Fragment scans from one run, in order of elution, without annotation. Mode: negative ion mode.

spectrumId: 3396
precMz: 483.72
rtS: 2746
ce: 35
x: [337.18, 339.05, 379.98, 387.44, 437.66, 438.42, 444.32, 461.18, 464.87, 465.86]
I: [0.12, 0.13, 0.09, 0.12, 0.43, 0.46, 0.47, 0.40, 1.00, 0.34]

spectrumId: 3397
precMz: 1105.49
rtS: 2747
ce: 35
x: [1085.93]
I: [1.00]

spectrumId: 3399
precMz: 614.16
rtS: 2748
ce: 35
x: [526.37, 560.31, 563.74, 567.82, 568.75, 577.43, 578.03, 590.83, 595.91, 599.56]
I: [0.29, 0.74, 0.27, 0.39, 0.72, 0.58, 0.15, 0.34, 1.00, 0.18]

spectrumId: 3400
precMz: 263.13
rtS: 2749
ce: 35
x: [151.23, 185.22, 199.41, 201.16, 203.24, 219.08, 227.06, 235.04, 245.06]
I: [0.05, 0.06, 0.03, 0.18, 0.04, 0.41, 0.07, 0.03, 1.00]

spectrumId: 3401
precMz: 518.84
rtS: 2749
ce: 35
x: [262.93, 305.08, 388.10, 423.36, 427.39, 455.97, 467.29, 472.47, 500.85, 509.39]
I: [0.26, 0.25, 0.25, 0.27, 0.47, 0.31, 0.33, 0.50, 1.00, 0.92]

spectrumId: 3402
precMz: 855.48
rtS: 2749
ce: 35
x: [777.67, 793.08, 798.82, 805.55, 808.79, 811.14, 823.84, 836.15, 840.42, 845.83]
I: [0.51, 0.32, 0.35, 0.18, 0.45, 0.33, 1.00, 0.50, 0.47, 0.30]

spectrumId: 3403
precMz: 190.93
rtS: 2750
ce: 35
x: [146.95, 173.01]
I: [1.00, 0.03]

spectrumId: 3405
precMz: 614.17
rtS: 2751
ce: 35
x: [527.29, 534.15, 546.08, 568.13, 573.90, 575.90, 583.47, 586.71, 595.82, 605.15]
I: [0.43, 0.19, 1.00, 0.95, 0.97, 0.11, 0.71, 0.13, 0.99, 0.92]

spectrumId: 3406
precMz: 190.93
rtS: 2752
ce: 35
x: [146.85, 173.06]
I: [1.00, 0.06]

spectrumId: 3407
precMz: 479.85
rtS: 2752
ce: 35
x: [219.83, 305.16, 396.05, 419.06, 433.97, 435.27, 441.09, 452.61, 461.61, 470.38]
I: [0.16, 0.26, 0.26, 0.28, 1.00, 0.26, 0.15, 0.21, 0.37, 0.21]

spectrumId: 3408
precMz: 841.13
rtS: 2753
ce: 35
x: [687.29, 695.69, 730.93, 761.96, 805.22, 809.35, 819.37, 822.82, 823.85]
I: [0.22, 0.29, 0.77, 0.20, 0.74, 1.00, 0.07, 0.51, 0.20]

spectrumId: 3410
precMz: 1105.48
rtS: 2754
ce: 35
x: [1059.11, 1076.39, 1086.52, 1096.26]
I: [0.27, 1.00, 0.48, 0.45]

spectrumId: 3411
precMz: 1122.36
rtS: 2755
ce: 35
x: [1081.55, 1099.22, 1103.98]
I: [1.00, 0.16, 0.37]

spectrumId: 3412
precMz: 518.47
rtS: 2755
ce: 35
x: [431.91, 454.45, 455.18, 473.17, 474.73, 483.08, 490.55, 500.16, 501.18, 510.56]
I: [0.25, 0.34, 0.16, 0.24, 0.27, 0.24, 0.51, 0.89, 1.00, 0.29]

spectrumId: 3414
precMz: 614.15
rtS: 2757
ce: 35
x: [525.66, 529.86, 546.44, 550.99, 568.13, 569.13, 582.06, 585.04, 606.47, 609.59]
I: [0.29, 0.24, 0.33, 0.29, 0.26, 0.41, 0.31, 1.00, 0.59, 0.33]

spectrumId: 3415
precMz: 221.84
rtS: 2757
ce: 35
x: [84.11, 162.10, 175.95, 176.99, 179.37, 203.75, 204.56, 222.06]
I: [0.02, 0.03, 0.02, 0.07, 0.03, 1.00, 0.06, 0.02]

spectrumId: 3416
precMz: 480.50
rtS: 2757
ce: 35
x: [211.28, 412.51, 421.26, 434.27, 435.10, 436.02, 445.00, 461.92, 462.95, 464.57]
I: [0.20, 0.77, 0.29, 0.57, 0.48, 0.57, 0.33, 1.00, 0.58, 0.24]

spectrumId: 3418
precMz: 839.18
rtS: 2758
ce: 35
x: [784.59, 801.10, 802.87, 808.79, 820.70, 821.92, 823.69, 830.68]
I: [0.38, 0.98, 0.12, 0.55, 0.20, 0.14, 0.21, 1.00]

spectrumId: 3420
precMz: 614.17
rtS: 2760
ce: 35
x: [367.28, 440.19, 537.71, 545.84, 552.80, 568.04, 577.61, 587.84, 591.20, 595.74]
I: [0.23, 0.35, 0.18, 0.14, 0.18, 0.17, 0.18, 0.18, 0.26, 1.00]

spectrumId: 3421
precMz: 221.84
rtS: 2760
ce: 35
x: [107.03, 124.85, 137.06, 176.95, 177.74, 179.19, 203.30, 204.03, 221.90]
I: [0.04, 0.02, 0.03, 0.05, 0.10, 0.03, 0.75, 1.00, 0.04]

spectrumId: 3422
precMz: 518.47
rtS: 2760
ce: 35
x: [402.04, 433.91, 443.89, 446.36, 450.59, 472.09, 473.28, 482.17, 500.05, 509.77]
I: [0.19, 0.29, 0.22, 0.11, 0.16, 1.00, 0.12, 0.82, 0.20, 0.28]

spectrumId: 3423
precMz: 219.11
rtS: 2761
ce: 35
x: [174.91, 201.10, 201.94, 203.14]
I: [0.03, 1.00, 0.14, 0.02]

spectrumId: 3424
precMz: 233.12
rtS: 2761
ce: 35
x: [189.03, 215.17, 233.34]
I: [0.04, 1.00, 0.03]

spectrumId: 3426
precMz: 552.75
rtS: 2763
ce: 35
x: [420.11, 461.44, 484.67, 490.47, 506.28, 507.17, 514.15, 534.57, 535.66, 552.81]
I: [0.21, 0.22, 0.20, 0.27, 0.42, 0.21, 0.25, 0.21, 1.00, 0.52]

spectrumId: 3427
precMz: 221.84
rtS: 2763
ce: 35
x: [117.82, 149.17, 165.09, 176.84, 185.97, 200.06, 203.15, 203.85, 221.85]
I: [0.03, 0.02, 0.05, 0.04, 0.02, 0.05, 0.46, 1.00, 0.03]

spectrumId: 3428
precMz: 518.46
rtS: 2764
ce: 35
x: [331.98, 373.09, 429.13, 446.30, 471.70, 475.10, 481.96, 500.02, 501.05, 508.87]
I: [0.81, 0.51, 0.31, 0.31, 0.30, 0.94, 0.60, 1.00, 0.72, 0.25]

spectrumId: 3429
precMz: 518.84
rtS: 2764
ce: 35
x: [307.17, 434.14, 438.88, 473.41, 475.05, 483.47, 491.22, 498.78, 501.06, 509.45]
I: [0.63, 0.64, 0.33, 0.66, 0.62, 0.35, 0.46, 0.30, 1.00, 0.63]

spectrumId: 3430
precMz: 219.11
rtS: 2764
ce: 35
x: [173.00, 175.00, 201.07, 201.89, 203.15]
I: [0.02, 0.03, 1.00, 0.08, 0.03]

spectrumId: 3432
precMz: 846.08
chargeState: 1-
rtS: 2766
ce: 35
x: [455.56, 645.82, 711.92, 808.09, 814.08, 827.94, 829.14, 836.62]
I: [0.23, 0.25, 0.16, 0.65, 0.90, 1.00, 0.07, 0.42]

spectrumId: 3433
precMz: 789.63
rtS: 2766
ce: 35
x: [693.35, 708.92, 743.68, 761.14, 771.16, 771.82, 774.46, 789.37]
I: [0.68, 0.32, 0.91, 0.27, 0.59, 0.57, 1.00, 0.40]

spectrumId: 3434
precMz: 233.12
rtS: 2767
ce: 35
x: [215.18, 217.14, 233.18]
I: [1.00, 0.03, 0.02]

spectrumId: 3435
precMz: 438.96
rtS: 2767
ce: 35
x: [226.75, 311.11, 331.12, 351.19, 354.74, 381.03, 393.15, 420.75, 422.23, 424.86]
I: [0.03, 0.04, 1.00, 0.03, 0.02, 0.02, 0.09, 0.03, 0.03, 0.02]

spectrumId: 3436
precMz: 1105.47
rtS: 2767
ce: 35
x: [1083.99, 1086.03, 1087.73]
I: [0.11, 0.27, 1.00]

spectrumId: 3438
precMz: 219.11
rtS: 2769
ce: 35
x: [175.13, 201.10, 201.99, 203.11]
I: [0.03, 1.00, 0.09, 0.02]

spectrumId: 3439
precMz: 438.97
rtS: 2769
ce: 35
x: [238.24, 287.45, 331.04, 341.29, 352.92, 360.33, 391.20, 392.89, 393.65, 421.07]
I: [0.04, 0.03, 1.00, 0.08, 0.07, 0.06, 0.05, 0.20, 0.04, 0.20]

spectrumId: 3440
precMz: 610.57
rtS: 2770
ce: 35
x: [523.18, 564.01, 564.91, 565.97, 573.01, 581.90, 583.36, 585.95, 591.65, 592.93]
I: [0.47, 0.53, 0.59, 0.99, 0.36, 0.32, 0.48, 0.27, 0.17, 1.00]

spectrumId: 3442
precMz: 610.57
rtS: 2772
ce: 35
x: [514.37, 525.98, 546.96, 549.36, 564.17, 568.14, 577.58, 591.94, 592.91, 610.86]
I: [0.79, 0.44, 0.42, 0.37, 0.47, 0.47, 0.99, 1.00, 0.58, 0.40]

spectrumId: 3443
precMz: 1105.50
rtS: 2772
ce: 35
x: [1066.05, 1083.58, 1086.24, 1096.47, 1097.20]
I: [0.46, 1.00, 0.67, 0.17, 0.04]

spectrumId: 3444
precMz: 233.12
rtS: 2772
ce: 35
x: [187.23, 188.96, 215.07, 233.30]
I: [0.02, 0.10, 1.00, 0.03]

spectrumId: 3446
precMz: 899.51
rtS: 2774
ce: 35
x: [762.68, 773.28, 784.89, 803.01, 854.70, 880.95]
I: [0.85, 1.00, 0.42, 0.70, 0.21, 0.75]

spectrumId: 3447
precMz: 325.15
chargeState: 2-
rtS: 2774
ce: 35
x: [183.73, 193.21, 279.06, 281.12, 287.27, 289.38, 297.04, 307.07, 333.92, 339.29]
I: [0.41, 0.17, 1.00, 0.19, 0.16, 0.16, 0.16, 0.69, 0.36, 0.21]

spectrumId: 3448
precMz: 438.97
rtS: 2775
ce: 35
x: [207.45, 294.98, 325.01, 331.05, 332.88, 351.49, 357.25, 392.79, 395.19, 421.07]
I: [0.04, 0.04, 0.06, 1.00, 0.05, 0.04, 0.04, 0.27, 0.09, 0.20]

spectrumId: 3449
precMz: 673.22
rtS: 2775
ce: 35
x: [582.81, 591.90, 605.70, 623.90, 626.62, 628.61, 631.33, 654.17, 655.09, 672.96]
I: [0.32, 0.51, 0.35, 0.41, 0.30, 0.28, 0.36, 1.00, 0.76, 0.40]

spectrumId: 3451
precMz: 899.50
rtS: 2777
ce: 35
x: [684.19, 823.58, 846.19, 853.44, 866.64, 876.47, 889.34]
I: [0.17, 0.14, 0.92, 0.85, 0.13, 0.12, 1.00]

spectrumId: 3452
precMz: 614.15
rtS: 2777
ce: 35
x: [496.79, 527.04, 527.87, 544.45, 568.12, 571.56, 573.53, 595.73, 596.69, 614.39]
I: [0.19, 0.15, 0.12, 0.13, 0.43, 0.43, 0.22, 1.00, 0.78, 0.33]

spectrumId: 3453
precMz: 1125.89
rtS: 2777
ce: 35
x: [1088.37, 1098.82]
I: [0.97, 1.00]

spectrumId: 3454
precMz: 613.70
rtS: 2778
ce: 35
x: [474.56, 528.86, 543.03, 545.28, 548.96, 556.35, 567.80, 571.17, 594.50, 595.97]
I: [0.37, 0.25, 0.47, 0.40, 0.17, 0.50, 0.36, 0.37, 0.67, 1.00]

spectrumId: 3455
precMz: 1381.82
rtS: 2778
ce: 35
x: [1382.19]
I: [1.00]

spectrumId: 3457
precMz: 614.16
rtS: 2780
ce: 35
x: [444.02, 448.97, 528.73, 532.93, 542.71, 567.81, 570.38, 571.51, 590.82, 595.34]
I: [0.30, 0.34, 0.37, 0.64, 0.40, 1.00, 0.34, 0.74, 0.59, 0.58]

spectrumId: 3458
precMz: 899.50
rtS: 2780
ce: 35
x: [795.25, 801.00, 807.49, 839.47, 852.65, 854.97, 869.45, 876.26, 899.31]
I: [0.11, 0.24, 0.13, 0.24, 0.29, 0.32, 0.22, 1.00, 0.10]

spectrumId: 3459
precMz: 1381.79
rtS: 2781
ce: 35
x: [1381.15, 1382.24]
I: [0.62, 1.00]

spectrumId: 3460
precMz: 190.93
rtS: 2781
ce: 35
x: [102.94, 110.98, 146.90, 172.99]
I: [0.03, 0.02, 1.00, 0.02]

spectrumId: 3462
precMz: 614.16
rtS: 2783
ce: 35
x: [402.09, 540.88, 545.87, 567.75, 569.14, 570.45, 592.38, 596.47, 605.09, 614.36]
I: [0.10, 0.09, 0.07, 0.41, 0.31, 0.07, 0.08, 1.00, 0.70, 0.21]

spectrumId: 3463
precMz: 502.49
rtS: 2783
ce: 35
x: [414.66, 417.41, 454.54, 456.05, 456.90, 457.97, 480.08, 484.08, 485.14, 494.50]
I: [0.39, 0.50, 0.86, 0.84, 0.81, 0.70, 0.47, 1.00, 0.68, 0.93]

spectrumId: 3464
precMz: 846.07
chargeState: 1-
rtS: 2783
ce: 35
x: [750.17, 767.28, 791.17, 799.96, 808.00, 815.65, 845.80]
I: [0.16, 1.00, 0.19, 0.34, 0.27, 0.22, 0.37]

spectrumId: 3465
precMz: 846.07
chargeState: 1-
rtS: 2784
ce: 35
x: [782.78, 786.55, 802.92, 804.82, 824.54, 828.65, 837.46]
I: [0.17, 0.12, 0.05, 0.29, 1.00, 0.11, 0.04]

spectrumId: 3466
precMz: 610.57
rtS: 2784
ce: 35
x: [471.06, 503.18, 542.73, 564.18, 564.86, 566.96, 568.27, 570.58, 584.05, 592.88]
I: [0.39, 0.41, 0.41, 0.63, 0.45, 0.61, 0.62, 0.32, 0.63, 1.00]

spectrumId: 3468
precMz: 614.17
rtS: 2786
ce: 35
x: [527.97, 555.96, 568.22, 568.93, 570.42, 572.03, 582.67, 591.66, 595.65, 596.57]
I: [0.16, 0.13, 0.33, 0.42, 0.33, 0.39, 1.00, 0.16, 0.27, 0.19]

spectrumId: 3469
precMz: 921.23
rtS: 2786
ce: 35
x: [859.11, 860.15, 874.47, 891.78, 900.66, 903.09, 904.84]
I: [0.64, 0.26, 0.19, 0.71, 0.26, 1.00, 0.08]

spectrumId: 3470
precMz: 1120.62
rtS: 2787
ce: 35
x: [1061.59, 1088.15, 1120.34]
I: [0.71, 0.96, 1.00]

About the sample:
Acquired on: LTQ-FT (Thermo Fisher Scientific)
This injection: blank injection
Title: LC-MS analysis of parsley
Accession: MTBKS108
